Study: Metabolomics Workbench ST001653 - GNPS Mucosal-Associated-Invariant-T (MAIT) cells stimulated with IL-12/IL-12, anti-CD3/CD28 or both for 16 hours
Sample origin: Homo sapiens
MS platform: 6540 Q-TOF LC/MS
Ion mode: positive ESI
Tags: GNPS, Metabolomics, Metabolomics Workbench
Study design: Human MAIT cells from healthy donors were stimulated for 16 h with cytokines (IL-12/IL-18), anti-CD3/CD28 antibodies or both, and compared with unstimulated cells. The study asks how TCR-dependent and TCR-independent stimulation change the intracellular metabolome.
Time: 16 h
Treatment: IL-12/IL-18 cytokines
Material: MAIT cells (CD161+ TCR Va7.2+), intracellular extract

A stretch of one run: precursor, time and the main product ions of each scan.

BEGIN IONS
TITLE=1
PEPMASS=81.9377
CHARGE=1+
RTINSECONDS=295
79.9428 21
81.9374 100
END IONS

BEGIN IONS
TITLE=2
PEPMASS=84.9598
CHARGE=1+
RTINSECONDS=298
64.9796 100
65.0155 4
65.0267 2
67.9318 50
81.9369 91
81.9632 10
END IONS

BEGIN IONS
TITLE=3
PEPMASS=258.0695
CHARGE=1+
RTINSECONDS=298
84.9599 27
107.0467 14
128.0015 100
155.9951 22
169.0135 14
198.9271 47
200.0576 25
200.9250 13
211.0382 15
213.1218 13
END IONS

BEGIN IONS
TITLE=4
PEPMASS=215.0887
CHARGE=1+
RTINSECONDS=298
113.0575 13
115.9215 68
142.1191 50
146.0977 11
149.9153 10
173.0795 88
174.8794 34
180.9184 100
206.8212 100
206.8881 9
END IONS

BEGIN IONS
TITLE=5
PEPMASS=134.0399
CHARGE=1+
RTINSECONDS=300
60.9857 100
84.9591 37
90.9973 20
92.9000 79
93.0114 32
101.9211 22
116.0263 34
116.9312 29
118.9205 56
119.0327 20
END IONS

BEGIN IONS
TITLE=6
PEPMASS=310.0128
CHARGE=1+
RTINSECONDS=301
83.0489 72
118.0861 46
137.9621 100
141.9586 54
142.9749 83
145.9899 54
222.9160 62
226.0150 45
241.8373 91
274.0333 55
END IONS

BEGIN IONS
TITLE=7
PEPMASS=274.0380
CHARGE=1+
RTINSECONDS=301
110.9758 44
134.8911 44
141.9901 55
144.0079 100
145.0166 63
157.8945 50
191.9173 49
204.8545 72
208.0013 96
226.0118 42
END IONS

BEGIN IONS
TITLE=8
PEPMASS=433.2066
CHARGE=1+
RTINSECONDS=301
155.0682 100
217.1088 57
248.2103 12
269.0483 25
318.8859 47
358.8472 22
374.7955 51
381.8219 15
389.1794 17
433.2043 17
END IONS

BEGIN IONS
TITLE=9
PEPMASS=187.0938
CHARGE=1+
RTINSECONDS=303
85.9459 63
86.0599 19
100.9556 100
100.9912 52
102.9539 48
106.9511 31
111.0413 74
120.9588 25
144.8725 11
145.9519 47
END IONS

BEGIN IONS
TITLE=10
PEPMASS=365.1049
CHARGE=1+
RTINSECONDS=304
153.0653 57
153.0993 6
203.0497 73
242.9156 100
282.8831 25
297.7979 93
297.8396 11
316.9191 12
343.0817 12
357.4359 21
END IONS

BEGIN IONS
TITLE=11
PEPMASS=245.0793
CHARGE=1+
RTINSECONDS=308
68.9799 96
70.0643 18
84.9582 47
93.9730 56
110.0042 16
136.9285 67
153.0644 73
160.9098 73
172.8568 22
202.1201 100
END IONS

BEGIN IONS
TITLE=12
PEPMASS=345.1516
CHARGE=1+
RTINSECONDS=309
80.9473 40
136.0600 100
136.0943 10
175.0593 6
203.9711 31
234.9879 12
251.7586 6
293.8215 53
293.9130 2
345.1472 95
END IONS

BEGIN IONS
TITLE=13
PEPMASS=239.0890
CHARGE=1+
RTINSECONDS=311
70.9407 96
70.9717 3
70.9842 6
151.9156 37
176.1751 17
189.9824 80
190.9195 100
197.0084 17
202.9137 41
END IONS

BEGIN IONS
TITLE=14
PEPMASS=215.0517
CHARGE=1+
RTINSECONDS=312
70.9590 7
83.0482 61
84.9586 16
141.9491 9
155.0707 78
158.0793 40
188.0104 26
198.8852 22
198.9286 100
200.1655 18
END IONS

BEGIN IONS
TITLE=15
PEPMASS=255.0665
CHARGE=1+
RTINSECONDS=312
112.0108 100
128.0002 54
129.0506 88
140.9093 55
172.9203 39
174.8774 75
192.8457 34
214.9162 46
216.9316 89
232.0159 26
END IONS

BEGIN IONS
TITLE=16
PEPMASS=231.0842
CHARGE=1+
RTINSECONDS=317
71.0490 20
85.0280 100
114.8969 18
126.9682 48
132.9041 17
136.0635 33
161.8692 40
173.9217 42
192.9396 47
198.8830 27
END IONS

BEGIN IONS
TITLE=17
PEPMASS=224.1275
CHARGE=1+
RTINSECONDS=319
78.0273 7
93.9748 14
97.9679 10
134.0961 27
137.8828 32
137.9637 21
138.9667 4
180.1003 100
207.0083 6
224.1257 76
END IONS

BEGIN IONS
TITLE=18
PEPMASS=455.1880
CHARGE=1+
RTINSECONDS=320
80.9470 89
80.9713 10
137.9644 24
233.9986 10
246.1060 21
374.7563 11
398.6708 16
399.2285 14
420.1282 10
455.1898 100
END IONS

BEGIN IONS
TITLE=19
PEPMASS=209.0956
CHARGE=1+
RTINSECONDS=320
92.9667 100
103.0373 69
122.9482 46
122.9650 42
128.9532 65
137.9616 62
138.9632 48
149.9034 36
183.0902 52
191.9909 49
END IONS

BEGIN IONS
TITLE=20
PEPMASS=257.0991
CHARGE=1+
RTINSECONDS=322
98.9754 67
127.8623 96
129.8811 31
152.9835 29
156.8772 88
156.9141 57
171.0438 100
172.9333 86
198.9312 75
200.9221 38
END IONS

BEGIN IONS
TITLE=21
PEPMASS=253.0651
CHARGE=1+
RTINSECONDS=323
84.9384 3
84.9713 10
96.9371 100
96.9877 3
136.9280 36
166.2161 4
172.8628 54
190.9442 68
190.9684 15
191.0021 9
END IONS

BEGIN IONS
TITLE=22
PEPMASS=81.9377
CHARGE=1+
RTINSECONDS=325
65.6088 7
69.1289 8
72.9354 71
81.9370 100
END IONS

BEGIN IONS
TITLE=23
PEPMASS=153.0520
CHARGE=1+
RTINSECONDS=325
67.9228 21
67.9308 11
67.9473 4
68.0150 18
68.9420 11
69.9847 16
78.9851 29
91.0516 34
104.9585 100
END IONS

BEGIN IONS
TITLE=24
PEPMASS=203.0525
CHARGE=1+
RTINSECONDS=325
84.9604 45
84.9808 4
97.1123 7
116.9622 70
116.9912 9
117.0125 8
154.2010 13
176.9151 100
END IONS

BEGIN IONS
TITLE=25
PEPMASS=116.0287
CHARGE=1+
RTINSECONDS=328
60.9857 100
61.0207 3
71.0594 16
72.9862 33
85.0654 61
85.1047 3
END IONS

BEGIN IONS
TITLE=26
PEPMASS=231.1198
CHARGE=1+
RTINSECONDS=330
60.0814 100
94.9726 50
110.9737 25
128.9870 39
150.9107 52
157.8977 38
161.8796 54
175.9689 57
182.9348 49
201.8501 14
END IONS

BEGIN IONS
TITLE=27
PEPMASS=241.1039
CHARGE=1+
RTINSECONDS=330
81.0316 78
129.1003 53
129.1239 10
156.8891 100
156.9359 8
168.0874 12
184.9267 49
195.0186 34
195.0419 8
195.8506 34
END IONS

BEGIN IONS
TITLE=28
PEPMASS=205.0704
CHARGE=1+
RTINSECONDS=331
74.9333 100
74.9617 9
91.0367 24
120.0124 34
120.0313 12
130.1503 16
130.8655 22
144.9163 87
155.0325 96
188.9049 42
END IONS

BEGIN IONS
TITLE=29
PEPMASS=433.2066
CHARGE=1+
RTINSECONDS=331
72.0459 55
155.0686 100
221.7466 24
240.1773 25
254.8884 43
280.0763 28
334.7507 53
357.8993 32
425.4813 39
433.2059 55
END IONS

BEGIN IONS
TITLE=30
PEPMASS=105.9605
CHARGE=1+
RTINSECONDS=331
64.9346 17
65.0376 22
65.9389 30
65.9657 3
80.9393 17
82.0610 4
92.0498 100
92.1009 3
END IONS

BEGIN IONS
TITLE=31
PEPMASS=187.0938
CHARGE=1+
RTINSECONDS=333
60.9355 27
70.0644 87
96.9630 65
97.9542 58
100.9300 96
100.9574 100
100.9806 15
101.9666 61
103.9570 51
159.0165 23
END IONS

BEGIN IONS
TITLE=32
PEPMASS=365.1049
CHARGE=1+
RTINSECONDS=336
60.0454 82
61.9269 100
124.0378 46
196.9097 44
233.8663 33
281.8157 92
285.7966 59
291.1751 11
318.8858 33
346.7992 55
END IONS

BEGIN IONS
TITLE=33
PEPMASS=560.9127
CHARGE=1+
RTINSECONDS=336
136.0594 100
231.0725 61
358.8599 71
387.8511 64
446.8806 39
473.7790 34
486.0050 39
493.3088 67
504.1914 64
524.7316 33
END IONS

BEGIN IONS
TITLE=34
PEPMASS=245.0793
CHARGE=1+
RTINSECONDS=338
103.0928 100
103.1202 10
112.9141 9
171.0439 25
172.8621 45
174.9549 35
188.8532 30
201.8616 27
202.8698 37
227.9316 20
END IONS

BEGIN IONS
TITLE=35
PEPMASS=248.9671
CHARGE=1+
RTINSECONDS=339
85.9313 35
125.0273 51
128.9429 23
136.0599 37
136.9303 22
164.8886 36
198.9288 100
207.0723 33
207.9821 31
209.9342 27
END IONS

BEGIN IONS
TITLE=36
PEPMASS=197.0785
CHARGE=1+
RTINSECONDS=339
81.0687 29
84.9614 100
85.0220 40
87.9496 30
110.9756 9
121.0242 6
138.9175 30
138.9625 34
140.9512 32
END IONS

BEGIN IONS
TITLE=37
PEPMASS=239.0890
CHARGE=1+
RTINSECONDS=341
113.9635 69
115.9563 60
152.0708 53
154.0261 71
179.0356 48
181.9149 65
183.0014 76
197.7988 57
221.8771 52
239.0855 100
END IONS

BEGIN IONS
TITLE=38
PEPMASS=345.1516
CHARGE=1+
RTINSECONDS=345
130.9449 14
136.0572 73
136.9323 100
161.0199 55
172.9287 62
178.0695 13
249.9141 22
304.8687 69
305.3083 86
310.8721 51
END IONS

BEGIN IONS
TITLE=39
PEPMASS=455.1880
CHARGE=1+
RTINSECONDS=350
112.0510 52
133.8836 10
185.0934 53
203.1612 7
364.0634 17
372.7538 16
378.8205 31
401.8421 10
409.7963 20
455.1866 100
END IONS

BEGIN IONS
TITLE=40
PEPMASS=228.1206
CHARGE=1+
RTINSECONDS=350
81.0507 100
84.9583 32
98.9738 79
125.0930 71
133.0721 64
142.9632 71
156.8927 38
157.1676 28
164.9219 74
182.9336 76
END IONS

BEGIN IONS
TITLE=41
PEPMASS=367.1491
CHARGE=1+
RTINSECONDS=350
136.0625 75
158.0444 40
194.9015 17
249.8165 100
249.8578 12
264.7972 95
266.9688 17
283.8089 38
302.1208 81
307.7696 51
END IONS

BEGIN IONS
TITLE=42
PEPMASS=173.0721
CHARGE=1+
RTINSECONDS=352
67.9354 16
90.9047 93
92.8999 28
96.9623 100
101.9400 77
109.0643 19
116.9733 21
118.9424 21
129.9473 21
134.8920 6
END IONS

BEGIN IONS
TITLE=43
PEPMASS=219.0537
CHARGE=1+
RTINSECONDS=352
87.0257 66
96.9948 70
100.9904 52
112.9911 100
113.9634 54
118.9219 31
129.0226 72
136.9310 81
181.8609 67
188.8594 42
END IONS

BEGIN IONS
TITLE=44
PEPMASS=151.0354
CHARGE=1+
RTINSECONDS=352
68.9332 89
68.9569 8
68.9820 100
69.0137 6
70.9777 64
104.9571 34
104.9794 8
105.9591 24
122.9708 37
123.0052 5
END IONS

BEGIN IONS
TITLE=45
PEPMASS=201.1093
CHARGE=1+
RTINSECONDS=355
62.0599 52
62.0941 3
84.9578 16
87.0006 15
102.0909 100
113.9642 8
115.9789 27
131.9290 12
166.9908 24
183.9108 26
END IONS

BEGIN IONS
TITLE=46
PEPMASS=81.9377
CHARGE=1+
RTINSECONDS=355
81.9372 100
81.9838 2
82.0136 1
82.3547 12
END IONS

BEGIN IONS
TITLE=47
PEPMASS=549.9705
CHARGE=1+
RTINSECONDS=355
97.0281 39
114.8900 24
136.0617 100
137.0653 36
326.8722 18
337.7797 18
378.8933 20
396.2602 25
482.7868 21
496.6797 25
END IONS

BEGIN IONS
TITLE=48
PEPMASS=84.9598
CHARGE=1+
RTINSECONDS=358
67.9356 100
END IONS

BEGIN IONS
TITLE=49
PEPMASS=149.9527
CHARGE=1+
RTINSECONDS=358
64.9491 34
66.0188 70
67.0538 26
67.9342 23
68.9816 100
69.9804 27
70.9409 23
82.0148 31
94.0788 25
104.9562 27
END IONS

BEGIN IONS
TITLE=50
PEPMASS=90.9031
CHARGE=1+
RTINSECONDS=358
62.9879 37
75.0016 64
75.0266 6
77.0387 82
83.9379 100
83.9714 5
END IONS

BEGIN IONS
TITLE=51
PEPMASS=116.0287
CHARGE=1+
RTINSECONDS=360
68.9636 10
70.0652 100
70.0814 15
70.9403 9
72.9852 59
74.9311 56
76.9285 51
86.9733 7
100.9417 72
100.9695 8
END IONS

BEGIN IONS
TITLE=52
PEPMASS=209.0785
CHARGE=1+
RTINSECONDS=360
84.9615 29
84.9882 17
88.9807 58
96.9385 23
118.9192 21
132.9037 16
148.9175 51
152.9784 100
160.8970 42
169.9048 16
END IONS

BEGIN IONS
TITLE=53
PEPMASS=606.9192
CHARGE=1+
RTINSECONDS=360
119.0363 47
354.0202 15
423.8433 21
477.4820 100
544.7232 26
548.2015 34
549.1049 33
554.5763 22
557.7310 21
560.9167 34
END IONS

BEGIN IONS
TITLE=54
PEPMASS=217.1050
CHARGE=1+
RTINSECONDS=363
84.9612 57
111.0463 55
113.9618 25
128.9857 33
136.9246 41
141.9195 35
157.0813 90
159.0544 100
198.9281 43
217.1016 19
END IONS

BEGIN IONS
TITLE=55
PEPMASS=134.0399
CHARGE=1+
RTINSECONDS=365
60.9849 52
72.9362 48
75.0010 50
80.0487 100
84.9587 94
92.8987 32
92.9491 59
102.0121 91
116.9323 35
118.9208 81
END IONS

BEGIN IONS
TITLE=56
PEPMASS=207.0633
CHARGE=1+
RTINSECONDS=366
82.9777 10
84.9578 100
97.9460 37
115.0077 19
123.1545 5
130.0079 51
132.9027 13
153.0202 58
166.9773 52
167.0022 11
END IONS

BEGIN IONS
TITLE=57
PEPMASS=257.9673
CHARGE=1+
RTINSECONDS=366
95.0572 56
112.9883 62
129.0526 100
173.8686 87
179.8748 31
200.9157 16
216.9363 61
229.8719 38
241.9533 52
241.9701 21
END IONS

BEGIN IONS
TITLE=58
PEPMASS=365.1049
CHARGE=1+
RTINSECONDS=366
124.0416 15
148.0608 31
166.0842 56
209.8858 98
239.1114 96
258.7237 13
279.3205 100
289.8914 31
305.0823 22
319.2977 57
END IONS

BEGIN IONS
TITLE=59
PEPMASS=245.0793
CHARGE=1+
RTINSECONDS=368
81.9919 6
84.9603 6
172.8705 7
175.9433 100
175.9895 10
183.9747 15
188.9035 45
194.8655 24
215.0872 63
229.8771 12
END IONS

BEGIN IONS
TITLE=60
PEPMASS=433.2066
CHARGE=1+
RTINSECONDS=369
110.9723 84
111.0173 10
155.0683 37
183.1493 16
261.1311 100
271.8220 86
288.7791 61
296.7529 18
416.2121 31
416.7617 20
END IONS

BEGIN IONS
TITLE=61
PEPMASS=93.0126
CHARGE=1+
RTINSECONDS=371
60.9868 96
68.0473 100
END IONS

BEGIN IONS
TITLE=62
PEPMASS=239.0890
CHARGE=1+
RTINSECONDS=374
84.9579 100
84.9860 7
85.0015 4
90.9014 96
147.0508 8
188.1614 10
212.1873 15
END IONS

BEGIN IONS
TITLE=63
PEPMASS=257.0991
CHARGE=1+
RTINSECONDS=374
77.9254 8
84.9590 52
144.9101 36
170.0840 36
198.1669 18
198.9270 100
200.9331 10
204.8103 20
205.8787 14
216.8250 20
END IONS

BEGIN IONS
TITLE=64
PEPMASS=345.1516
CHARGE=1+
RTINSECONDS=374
97.0283 100
101.9481 31
110.9891 22
136.0597 42
146.8602 36
215.9221 18
226.7972 36
227.0961 29
309.8044 40
310.8778 54
END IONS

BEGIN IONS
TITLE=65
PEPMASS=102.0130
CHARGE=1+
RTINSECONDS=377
60.0791 9
60.9867 100
62.9814 13
85.0648 6
88.9908 5
END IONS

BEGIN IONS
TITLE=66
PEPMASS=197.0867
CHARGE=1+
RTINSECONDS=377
108.9783 100
116.9787 13
138.9644 82
138.9864 14
166.9527 22
END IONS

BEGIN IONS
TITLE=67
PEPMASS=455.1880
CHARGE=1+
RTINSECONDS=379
136.0619 42
337.2138 18
342.7919 11
346.7568 31
350.8398 23
359.8184 44
378.7353 29
380.7424 29
410.8027 17
455.1862 100
END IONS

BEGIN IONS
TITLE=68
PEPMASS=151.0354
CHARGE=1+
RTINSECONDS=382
66.0198 18
66.9325 10
67.9474 12
68.0161 29
68.9810 100
69.9813 37
82.0136 9
104.9578 19
110.0070 18
135.0276 24
END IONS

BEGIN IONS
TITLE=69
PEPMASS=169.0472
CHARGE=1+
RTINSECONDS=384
60.0449 96
60.9846 30
70.0632 65
84.9589 100
89.9473 13
99.9420 25
104.9583 85
112.9538 16
120.9537 83
122.9682 72
END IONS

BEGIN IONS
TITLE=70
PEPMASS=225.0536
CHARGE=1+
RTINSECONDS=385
113.9619 33
123.0117 100
125.8362 9
133.0623 64
136.0600 51
139.9605 36
150.9095 9
156.8868 15
182.8712 27
183.0679 11
END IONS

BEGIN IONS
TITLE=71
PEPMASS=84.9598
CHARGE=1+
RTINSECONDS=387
70.9396 100
73.8796 5
79.9412 34
END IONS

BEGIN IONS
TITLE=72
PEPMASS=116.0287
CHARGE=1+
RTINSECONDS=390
60.9855 100
68.0481 36
70.0661 20
72.9364 37
74.9294 51
75.0020 93
76.9290 55
86.0182 48
90.9021 93
102.9227 15
END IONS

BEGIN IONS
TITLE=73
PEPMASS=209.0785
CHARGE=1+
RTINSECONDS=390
80.0480 36
100.9906 36
110.9743 50
112.0314 18
127.9548 88
130.8951 100
139.8374 19
152.9800 9
167.9144 59
176.9122 26
END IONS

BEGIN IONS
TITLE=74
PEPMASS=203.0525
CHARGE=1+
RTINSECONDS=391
62.0594 86
85.9452 37
86.0674 32
103.0952 78
103.1204 13
123.1128 100
162.9989 64
END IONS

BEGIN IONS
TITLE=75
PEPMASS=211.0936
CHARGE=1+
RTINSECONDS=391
84.9574 12
116.0023 10
136.9280 14
138.9617 100
138.9922 10
139.0117 6
152.9774 12
167.0618 31
170.9018 33
END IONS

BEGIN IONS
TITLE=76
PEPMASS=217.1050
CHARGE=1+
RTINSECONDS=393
80.9512 39
83.0491 81
94.9978 12
96.9586 28
113.9663 62
142.0652 64
142.1004 6
178.9062 31
198.9270 100
200.9170 28
END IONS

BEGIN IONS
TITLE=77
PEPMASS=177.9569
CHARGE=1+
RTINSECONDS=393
60.9845 6
95.9716 30
95.9915 5
96.8950 36
118.9180 16
120.9540 100
134.8905 40
136.1086 27
136.9264 33
136.9722 4
END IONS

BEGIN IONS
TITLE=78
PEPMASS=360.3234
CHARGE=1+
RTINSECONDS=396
92.0483 47
122.0656 100
148.0603 46
204.0862 66
214.8554 77
250.8797 34
283.1114 41
306.1806 23
308.1308 31
326.8472 64
END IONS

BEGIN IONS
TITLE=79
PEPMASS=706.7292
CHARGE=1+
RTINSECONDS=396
89.1222 100
131.0485 50
152.0538 43
377.7821 32
618.6922 78
621.6662 89
623.6470 36
642.2673 67
644.7195 32
654.5979 40
END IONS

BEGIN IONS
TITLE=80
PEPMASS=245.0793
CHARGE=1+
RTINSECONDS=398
106.0856 47
130.0861 35
138.0903 28
144.9150 36
148.8982 63
162.9120 75
170.1507 87
172.8592 100
227.8636 55
227.8820 35
END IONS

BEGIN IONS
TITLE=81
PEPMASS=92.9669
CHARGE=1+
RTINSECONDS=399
60.9861 38
67.9331 100
67.9771 9
END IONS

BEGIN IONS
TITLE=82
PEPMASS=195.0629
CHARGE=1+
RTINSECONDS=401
69.9502 54
74.9400 29
102.0362 26
113.0225 57
114.9383 89
115.9389 41
120.9518 63
134.0948 100
134.1272 11
176.8927 93
END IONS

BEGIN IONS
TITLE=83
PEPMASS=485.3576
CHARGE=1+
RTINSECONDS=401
85.0305 44
136.0592 100
152.0543 61
161.0915 86
169.0983 45
352.9210 45
353.9589 88
356.7825 58
389.8520 71
441.2371 45
END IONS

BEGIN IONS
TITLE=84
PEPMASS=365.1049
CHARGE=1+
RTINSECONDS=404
178.0698 51
203.0496 68
206.0058 53
269.8223 100
272.8535 78
289.8407 45
290.8105 23
302.8298 58
329.8536 84
365.1034 77
END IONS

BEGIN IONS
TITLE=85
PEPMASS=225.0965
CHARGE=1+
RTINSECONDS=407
70.0674 80
72.9363 98
82.1181 36
90.9775 60
96.0774 38
144.9171 72
156.8879 100
166.9532 31
167.8127 36
175.9196 45
END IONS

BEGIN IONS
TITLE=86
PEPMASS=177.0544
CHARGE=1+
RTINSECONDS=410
99.9450 17
104.0209 50
104.9477 34
106.9789 37
116.9847 12
120.9523 100
121.0778 4
121.1319 7
131.0016 24
149.0237 11
END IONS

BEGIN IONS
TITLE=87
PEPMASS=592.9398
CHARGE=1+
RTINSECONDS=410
62.0589 100
136.0629 66
136.1518 28
221.1120 38
300.9897 50
433.7354 59
543.8990 29
551.6531 72
560.9166 44
577.7151 34
END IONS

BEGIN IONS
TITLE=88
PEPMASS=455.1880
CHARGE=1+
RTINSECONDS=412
74.0598 73
77.8893 33
136.0602 100
215.9579 17
336.7851 37
360.7554 17
380.8052 14
396.8364 18
418.8055 82
455.1896 79
END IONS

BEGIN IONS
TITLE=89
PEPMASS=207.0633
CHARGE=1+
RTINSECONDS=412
84.9581 26
87.0438 59
116.9084 57
118.9208 40
128.9413 46
138.9609 59
147.9095 39
149.9031 40
150.9039 100
166.9572 100
END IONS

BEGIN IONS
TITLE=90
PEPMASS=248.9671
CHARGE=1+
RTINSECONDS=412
112.9682 32
134.0930 35
136.0590 48
154.9060 100
162.0111 46
167.9143 29
182.9353 45
198.9340 84
199.9304 33
219.0704 75
END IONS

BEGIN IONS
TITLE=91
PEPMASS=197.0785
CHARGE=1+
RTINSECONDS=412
65.0396 45
72.9365 58
86.0950 100
96.9625 73
97.9933 93
120.9497 42
136.9297 68
141.1405 16
157.9606 37
179.9903 29
END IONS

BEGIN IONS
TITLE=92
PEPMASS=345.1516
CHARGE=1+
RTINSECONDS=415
60.0441 66
84.0432 89
136.0628 100
136.1759 73
140.9959 63
152.0502 34
201.9292 13
202.1671 12
285.7934 10
345.1548 68
END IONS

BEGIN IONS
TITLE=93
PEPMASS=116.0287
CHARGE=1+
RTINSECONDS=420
60.9863 100
68.0069 37
70.0641 46
70.0871 5
71.0692 3
72.9876 56
90.9025 21
END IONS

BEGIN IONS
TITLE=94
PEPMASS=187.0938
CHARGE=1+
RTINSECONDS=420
78.9837 46
91.0558 53
100.9314 100
100.9564 81
100.9906 5
128.0962 84
136.9291 30
140.9201 13
140.9652 44
171.1097 30
END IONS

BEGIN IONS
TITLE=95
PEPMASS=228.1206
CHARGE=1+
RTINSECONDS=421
84.9579 72
87.1000 67
127.0064 42
136.9288 66
149.9156 78
151.0215 49
156.8911 22
189.9473 100
196.1322 32
228.1171 20
END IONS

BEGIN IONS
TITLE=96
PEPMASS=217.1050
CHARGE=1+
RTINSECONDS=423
112.9877 28
113.9054 6
180.9177 20
189.8529 33
189.9133 12
190.0560 10
198.9284 100
198.9868 6
217.1035 30
END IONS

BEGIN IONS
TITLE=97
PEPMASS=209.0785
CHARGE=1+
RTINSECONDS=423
67.0522 100
73.0643 57
75.9583 13
99.1288 10
100.9909 72
138.9608 13
144.8898 56
149.9034 65
151.1187 44
183.0629 34
END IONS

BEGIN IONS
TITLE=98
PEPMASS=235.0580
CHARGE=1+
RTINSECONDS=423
90.9018 39
100.9896 74
101.0431 2
121.9570 100
122.0098 3
188.8611 15
193.9303 74
193.9864 4
END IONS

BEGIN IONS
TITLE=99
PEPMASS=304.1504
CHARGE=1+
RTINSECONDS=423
74.0239 40
84.9593 100
95.0222 53
132.0981 36
172.8594 89
177.9308 34
205.8565 30
207.8353 47
223.8299 50
235.0405 69
END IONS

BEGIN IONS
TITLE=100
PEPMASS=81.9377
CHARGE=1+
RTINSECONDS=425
60.9742 100
61.0143 3
81.9365 80
END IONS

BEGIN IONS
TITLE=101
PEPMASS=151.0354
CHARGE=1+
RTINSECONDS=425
66.0192 38
67.9357 22
68.0153 7
68.9829 100
70.9786 29
104.9561 8
107.9599 27
110.0078 18
110.9737 19
122.9654 15
END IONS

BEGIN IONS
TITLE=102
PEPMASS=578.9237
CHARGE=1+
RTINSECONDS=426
136.0626 100
254.0271 27
276.0609 11
408.8419 14
456.8162 9
483.9915 40
487.9646 12
511.7876 14
522.6827 14
561.9130 9
END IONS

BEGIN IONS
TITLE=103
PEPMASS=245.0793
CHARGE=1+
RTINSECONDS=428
86.0953 66
97.0628 67
116.1068 77
116.1373 9
185.2238 23
196.8995 100
196.9408 8
210.8780 96
210.9401 4
211.8685 87
END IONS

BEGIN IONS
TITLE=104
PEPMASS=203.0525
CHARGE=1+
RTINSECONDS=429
62.0570 52
63.0625 56
81.0686 34
84.0456 100
93.9714 47
96.9600 96
103.0971 34
104.9601 39
120.9527 47
130.9266 55
END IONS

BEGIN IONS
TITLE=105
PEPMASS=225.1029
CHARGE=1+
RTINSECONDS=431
68.0484 21
69.0694 81
88.9529 100
123.0110 71
153.9062 66
153.9974 9
166.9993 74
171.0975 31
191.1133 23
210.8407 63
END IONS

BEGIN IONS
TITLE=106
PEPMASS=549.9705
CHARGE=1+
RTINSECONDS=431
136.0621 100
137.0623 56
445.3301 16
448.3081 19
451.2463 15
466.2085 16
492.8319 25
496.7325 11
505.2900 33
532.9569 41
END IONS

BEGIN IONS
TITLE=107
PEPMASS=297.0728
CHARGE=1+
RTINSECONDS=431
69.0320 100
75.0430 45
111.8696 71
131.9271 36
203.0003 63
217.0711 39
236.0147 38
240.8819 53
257.8339 15
284.2758 27
END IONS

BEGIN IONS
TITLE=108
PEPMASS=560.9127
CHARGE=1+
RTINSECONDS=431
97.0282 100
136.0609 78
291.7575 21
300.7972 29
428.4182 13
447.7012 64
490.8724 13
512.3804 12
517.7182 78
558.2239 15
END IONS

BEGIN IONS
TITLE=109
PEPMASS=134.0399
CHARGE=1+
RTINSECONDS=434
60.9861 100
64.9262 30
72.9368 31
75.0036 31
86.0163 41
92.9033 22
102.0110 16
116.9314 42
118.9197 27
119.0362 21
END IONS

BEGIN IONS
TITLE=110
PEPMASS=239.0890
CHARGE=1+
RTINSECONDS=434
101.9484 29
124.9790 3
138.9826 52
139.0114 9
193.8525 14
194.9165 16
204.9156 100
204.9725 7
END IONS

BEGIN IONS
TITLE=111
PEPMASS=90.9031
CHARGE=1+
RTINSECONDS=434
63.1461 15
63.4430 9
65.6176 37
65.6397 5
75.0026 65
75.0354 5
78.4860 100
78.5018 20
78.5214 6
END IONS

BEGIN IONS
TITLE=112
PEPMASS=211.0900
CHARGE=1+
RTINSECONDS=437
84.0457 2
94.9970 67
106.0201 17
122.9670 100
123.0033 10
123.0258 5
135.8707 30
138.9604 8
END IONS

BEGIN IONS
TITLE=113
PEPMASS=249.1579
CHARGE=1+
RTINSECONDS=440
70.9787 42
97.9297 27
111.0432 34
129.8804 29
182.9349 66
198.9264 100
199.9275 48
200.9357 24
212.9448 18
249.1573 27
END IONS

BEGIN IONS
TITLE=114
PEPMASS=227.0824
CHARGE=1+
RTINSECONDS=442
84.9589 100
84.9828 12
112.0365 17
115.1387 20
126.0994 79
139.9913 71
141.9185 48
147.0112 45
215.8301 14
216.0332 14
END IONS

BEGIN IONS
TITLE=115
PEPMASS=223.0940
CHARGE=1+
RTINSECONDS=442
84.0424 25
84.9576 35
125.0690 12
125.9975 46
133.9094 35
136.0612 66
149.0215 100
151.9219 45
156.8876 17
164.9849 11
END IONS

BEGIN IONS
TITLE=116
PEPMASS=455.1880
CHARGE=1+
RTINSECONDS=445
84.0461 62
136.0598 100
288.8708 20
289.8419 9
344.0927 17
375.0410 35
379.2039 7
392.7282 8
412.7986 46
455.1866 58
END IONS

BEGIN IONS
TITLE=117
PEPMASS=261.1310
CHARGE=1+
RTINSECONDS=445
74.0604 61
74.0763 12
82.9778 28
84.9615 49
111.8895 95
113.9051 34
178.0744 100
182.1540 18
200.0626 20
201.9252 77
END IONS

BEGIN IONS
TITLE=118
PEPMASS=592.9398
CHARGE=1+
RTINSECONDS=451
136.0614 34
153.0668 48
414.1018 33
414.4227 46
428.8707 93
476.1740 49
529.6776 29
541.7368 48
549.6379 100
561.9089 55
END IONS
